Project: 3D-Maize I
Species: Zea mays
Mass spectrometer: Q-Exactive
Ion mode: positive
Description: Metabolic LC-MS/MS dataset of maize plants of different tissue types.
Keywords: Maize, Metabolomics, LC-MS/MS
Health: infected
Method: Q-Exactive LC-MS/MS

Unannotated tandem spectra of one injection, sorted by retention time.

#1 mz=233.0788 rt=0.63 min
strong (>30%): 87.0446 172.0968
medium (5-30%): 86.0612 88.0486 113.9650 173.1027 188.0947 188.9275 193.9331 211.9413 233.0785
weak (<5%): 85.0295 88.0229 98.9767 101.0603 111.0452 114.0569 125.0009 137.9828 158.9978 170.0821 171.0679 173.0826 177.0098 186.9937 205.0045 208.0623

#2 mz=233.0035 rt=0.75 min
strong (>30%): 87.0446 172.0968
medium (5-30%): 88.0228 88.0487 130.0879 158.9967 186.9940 188.0944 189.0164 193.9322 205.0056 211.9438 233.0068
weak (<5%): 81.0346 85.0295 86.0614 98.9774 99.0447 101.0612 113.9646 114.0559 156.9884 164.0360 171.0670 173.0827 173.1026 174.0775 177.0088 180.9847 188.0782 188.9272 208.0632 220.9108

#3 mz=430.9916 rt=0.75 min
strong (>30%): 155.0703 172.9922 178.0505 216.9794
medium (5-30%): 90.9489 104.9651 111.0452 122.9756 132.9595 144.9593 163.0408 170.9763 173.0836 184.9559 187.0070 188.9875 198.9709 202.9667 205.0185 213.0235 217.1102 230.9973 234.9930 239.0030 242.9629 252.0544 263.0121 266.9987 278.9627 310.9908 389.1875
weak (<5%): 158.9752 191.0022 199.0070 228.9457 285.0091

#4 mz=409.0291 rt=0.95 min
strong (>30%): 231.0111
medium (5-30%): 133.0298 161.0251 163.0405 178.0602 179.0363 201.0182 232.0179 248.0553
weak (<5%): 90.8908 130.0601 146.1469 182.8000

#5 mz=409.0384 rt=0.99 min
strong (>30%): 179.0364 231.0111
medium (5-30%): 133.0293 163.0403 201.0171 248.0567 409.0414
weak (<5%): 95.8601 212.0425 232.0173

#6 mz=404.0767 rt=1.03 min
strong (>30%): 179.0338 208.0603
medium (5-30%): 133.0301 161.0237 180.0374 196.0604 224.0555 226.0746 227.1315
weak (<5%): 137.0486 163.0406 180.0673 181.0388 191.1083 209.1205 225.0628

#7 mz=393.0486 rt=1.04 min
strong (>30%): 149.0233 163.0389 231.0110
medium (5-30%): 145.0302 150.0267 164.0446 185.0213 230.9895 232.0178 393.0543
weak (<5%): 135.0456 151.0296 237.0089

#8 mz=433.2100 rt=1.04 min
strong (>30%): 155.0702 433.2067
medium (5-30%): 83.0505 111.0456 156.0739 163.0410 173.0810 217.1105 389.1866
weak (<5%): 127.0769 129.0556

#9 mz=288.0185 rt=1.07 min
strong (>30%): 150.9935 181.9926 200.9876 249.0323 267.0434
medium (5-30%): 90.9778 100.9926 109.0295 119.0030 127.0407 132.9595 143.0030 158.9739 163.0412 165.9967 169.0044 176.9841 177.0092 200.0023 201.9900 202.9887 218.9977 224.0046 242.0150 264.9650 264.9902 267.0118 283.0004 285.0536 288.0194
weak (<5%): 113.9647 132.9821 141.9593 155.9759 220.9999 272.0481

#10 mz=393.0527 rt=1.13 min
strong (>30%): 149.0233 163.0389 231.0110
medium (5-30%): 135.0457 145.0285 150.0269 164.0443 185.0213 230.9897 232.0175 393.0528
weak (<5%): 151.0295 237.0090

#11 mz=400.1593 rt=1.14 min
strong (>30%): 163.0389 177.0546
medium (5-30%): 135.0460 145.0303 164.0441 225.0159
weak (<5%): 79.0981 105.0472 115.0335 162.8741 325.9100

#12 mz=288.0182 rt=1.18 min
strong (>30%): 150.9935 158.9760 181.9898 200.9846 242.0109 249.0292 267.0428
medium (5-30%): 90.9778 100.9923 109.0299 113.9651 119.0025 132.9825 143.0034 155.9757 161.0135 163.0412 165.9965 169.0041 173.9865 176.9870 177.0090 182.9768 182.9947 200.0037 201.9904 202.9879 218.9986 220.9993 224.0042 231.0197 264.9905 267.0116 272.0480 282.9986 285.0547

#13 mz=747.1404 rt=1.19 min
strong (>30%): 163.0389 231.0109 393.0436
medium (5-30%): 115.0364 185.0232 202.8407 232.0195 233.7487 377.0898 695.5031
weak (<5%): 120.9623

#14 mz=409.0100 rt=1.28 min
strong (>30%): 163.0412 231.0137 237.0071 248.0538
medium (5-30%): 83.9965 113.9647 167.0511 181.9845 200.7682 238.0122 255.0205 276.8059

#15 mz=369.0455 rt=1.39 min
strong (>30%): 145.0304 163.0390 177.0547 179.0340
medium (5-30%): 123.0458 135.0458 138.0567 161.0258 162.0572 166.0523 178.0602
weak (<5%): 89.0398 106.1194 117.0346 127.0040 133.0293 134.0373 138.0678 146.0333 180.0394 208.0632 237.0428 259.1953 264.8908

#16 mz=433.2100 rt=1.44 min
strong (>30%): 155.0702 433.2062
medium (5-30%): 83.0505 111.0457 129.0563 156.0738 163.0412 173.0810 217.1071 389.1801
weak (<5%): 127.0767 231.0144

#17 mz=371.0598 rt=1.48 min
strong (>30%): 147.0442 163.0390
medium (5-30%): 89.0611 135.0454 145.0304 162.0549 164.0455
weak (<5%): 117.0348 133.0875 164.0343 166.0513 177.0570 178.0600

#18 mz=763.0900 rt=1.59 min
strong (>30%): 231.0112 393.0425
medium (5-30%): 163.0389 166.0500 185.0238 194.0480 212.0589 230.9901 232.0148 394.0544

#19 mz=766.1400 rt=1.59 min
strong (>30%): 185.0450 231.0474 396.0900
medium (5-30%): 163.0411 166.0505 203.0548 231.0145 294.0319 397.0998 454.5014
weak (<5%): 90.8672 95.0194 270.0095 295.0418 363.7059 369.9028 393.0497 399.8879 497.9457 683.3813

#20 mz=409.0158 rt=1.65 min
strong (>30%): 163.0392 248.0530
medium (5-30%): 85.0295 97.0297 109.0295 116.9866 127.0401 135.0453 145.0296 147.0445 160.1891 166.0509 185.0438 203.0551 237.0103 255.0191 278.0127 307.9075 363.0535

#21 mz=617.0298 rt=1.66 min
strong (>30%): 150.9913 163.0389 177.0069 237.0069 264.9872 454.9980
medium (5-30%): 100.9922 112.9921 131.0032 132.9825 145.0302 149.0142 158.9987 164.0444 169.0045 187.0298 190.9890 202.9888 207.0206 208.9977 219.0001 219.0209 220.9970 238.0140 239.0096 247.0151 255.0175 273.0328 282.9972 295.0167 322.9969 334.9996 409.0155 436.9878 456.0098
weak (<5%): 321.0188

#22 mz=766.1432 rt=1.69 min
strong (>30%): 163.0390 185.0420 231.0116 231.0512 396.0903
medium (5-30%): 164.0444 186.0482 203.0556 232.0147 233.0154 393.0420 394.0462 395.0516 397.0938
weak (<5%): 135.0456 145.0303 161.0458 216.0300 230.9902 232.0539 379.0949 424.9909

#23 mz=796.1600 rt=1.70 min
strong (>30%): 185.0420 231.0513 426.1006
medium (5-30%): 163.0390 191.0552 203.0527 234.9685 252.9790 266.9867 425.9880 427.1033
weak (<5%): 164.0446 166.0522 186.0493 290.9987 291.9977 316.9795 378.9952 424.9865

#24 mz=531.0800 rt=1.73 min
strong (>30%): 163.0388 295.0599 323.0550
medium (5-30%): 231.0323 249.0547 251.0748 267.0695 277.0542 296.0641 324.0586
weak (<5%): 177.0561 205.0661 220.9582 221.0623 233.0616 250.0611 259.0088 278.0577 279.0699 305.0475 361.7988 434.0189 485.0613

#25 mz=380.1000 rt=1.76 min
strong (>30%): 380.0949
medium (5-30%): 163.0390 185.0448 218.0421
weak (<5%): 116.9873 123.1188 128.1083 135.0364 135.0457 145.0299 158.1888 170.1443 174.1154 177.0564 200.0337 219.0482 234.1260 255.0211 269.9844 273.0318 353.0579

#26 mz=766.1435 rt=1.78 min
strong (>30%): 166.0500 185.0421 231.0511 396.0903
medium (5-30%): 163.0388 167.0556 186.0484 194.0479 195.0511 203.0527 212.0553 231.0120 232.0544 397.0963
weak (<5%): 177.0561 213.0606 216.0286 230.9930 291.9536 312.0424 380.1014 393.0457 410.1095 411.1674 430.0495 586.0911

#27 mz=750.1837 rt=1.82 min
strong (>30%): 185.0421 231.0513 380.0953 396.0900
medium (5-30%): 166.0522 167.0557 178.0528 186.0488 194.0450 203.0528 377.0916 397.0923
weak (<5%): 163.0400 168.0561 177.0571 195.0514 196.0502 212.0587 216.0282 218.0468 231.0140 232.0541 378.0923 379.0948 381.1035 458.8098 481.3911

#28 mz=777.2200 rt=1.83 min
strong (>30%): 166.0499 194.0448 196.0605 212.0553 224.0554
medium (5-30%): 153.0546 167.0534 181.0371 195.0483 197.0641 225.0588 242.0657
weak (<5%): 85.0287 110.0604 122.0600 123.0438 137.0475 138.0556 163.0388 177.0546 178.0497 208.0605 213.0588 243.0678 447.3467

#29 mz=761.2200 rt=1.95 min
strong (>30%): 166.0499 178.0499 194.0449 196.0605 208.0605
medium (5-30%): 150.0549 179.0533 180.0667 209.0635 209.1172 212.0555 224.0589 226.0707 227.1316
weak (<5%): 163.0412 167.0557 178.0287 195.0518 197.0666 225.0609 242.0694

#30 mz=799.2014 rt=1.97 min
strong (>30%): 185.0421 231.0475 426.1004
medium (5-30%): 191.0555 203.0524 396.0894 410.1069 411.1621 427.1137
weak (<5%): 166.0521 169.0487 186.0485 209.9881 232.0547 239.9996 246.0411 266.9868 291.9951 296.0664 397.0993 409.1060 412.1728

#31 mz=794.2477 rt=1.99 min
strong (>30%): 196.0604 224.0553 242.0657
medium (5-30%): 166.0499 181.0370 194.0448 197.0638 212.0553 225.0590 243.0694 410.1059
weak (<5%): 85.0298 137.0472 153.0566 164.0365 168.0676 208.0609 426.1088

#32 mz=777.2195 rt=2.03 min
strong (>30%): 166.0499 194.0448 196.0605 212.0553 224.0553
medium (5-30%): 137.0472 153.0544 167.0534 181.0369 195.0484 197.0639 225.0590 242.0657
weak (<5%): 95.0495 110.0604 122.0601 123.0443 138.0551 178.0496 208.0604 213.0586 243.0691 447.3468

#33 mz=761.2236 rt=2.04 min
strong (>30%): 166.0500 178.0499 194.0448 196.0605 208.0604
medium (5-30%): 150.0550 179.0533 180.0659 191.1068 209.0640 209.1171 212.0554 224.0552 226.0711 227.1276
weak (<5%): 85.0289 85.0654 131.0854 149.0963 167.0536 195.0485 197.0638 225.0592 227.0744 242.0660

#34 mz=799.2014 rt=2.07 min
strong (>30%): 185.0421 231.0475 426.1005
medium (5-30%): 186.0457 191.0553 203.0526 396.0899 427.1039
weak (<5%): 169.0473 190.0478 218.0425 232.0512 246.0377 397.0934 409.0970 428.1071

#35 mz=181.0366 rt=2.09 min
strong (>30%): 163.0389 166.0135 181.0369
medium (5-30%): 95.0133 113.9640 135.0440 145.0284 167.0170
weak (<5%): 80.0136 117.0338 131.9744 137.0114 137.0469 146.0168 159.9693 164.0431 166.0493

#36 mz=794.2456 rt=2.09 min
strong (>30%): 196.0604 224.0553 242.0657
medium (5-30%): 166.0499 181.0370 194.0448 197.0637 212.0553 225.0591 243.0690
weak (<5%): 137.0474 153.0544 195.0485

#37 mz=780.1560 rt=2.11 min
strong (>30%): 185.0421 231.0475 396.0902
medium (5-30%): 166.0504 177.0547 186.0485 194.0475 199.0395 203.0528 224.0588 232.0546 397.0935 426.1079
weak (<5%): 145.0294 195.0513 196.0616 212.0573 216.0273 225.0614 231.0142 407.0630

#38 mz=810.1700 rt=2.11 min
strong (>30%): 185.0421 231.0475 426.1005
medium (5-30%): 177.0545 191.0552 196.0636 203.0530 224.0557 427.1039
weak (<5%): 145.0302 169.0496 186.0485 197.0662 218.0446 225.0629 231.0258 232.0551 242.0691 246.0411 409.1057 426.0197 428.1103

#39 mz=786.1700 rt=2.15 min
strong (>30%): 177.0546
medium (5-30%): 145.0284 178.0582
weak (<5%): 177.0335

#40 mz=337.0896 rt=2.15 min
strong (>30%): 163.0389 337.0893
medium (5-30%): 135.0457 139.0408 145.0285 147.0440 164.0428 175.0392 177.0547 185.0423 205.0521 249.0392 249.0800
weak (<5%): 84.9612 87.0452 91.0554 95.0507 153.0198 181.0516 321.0658
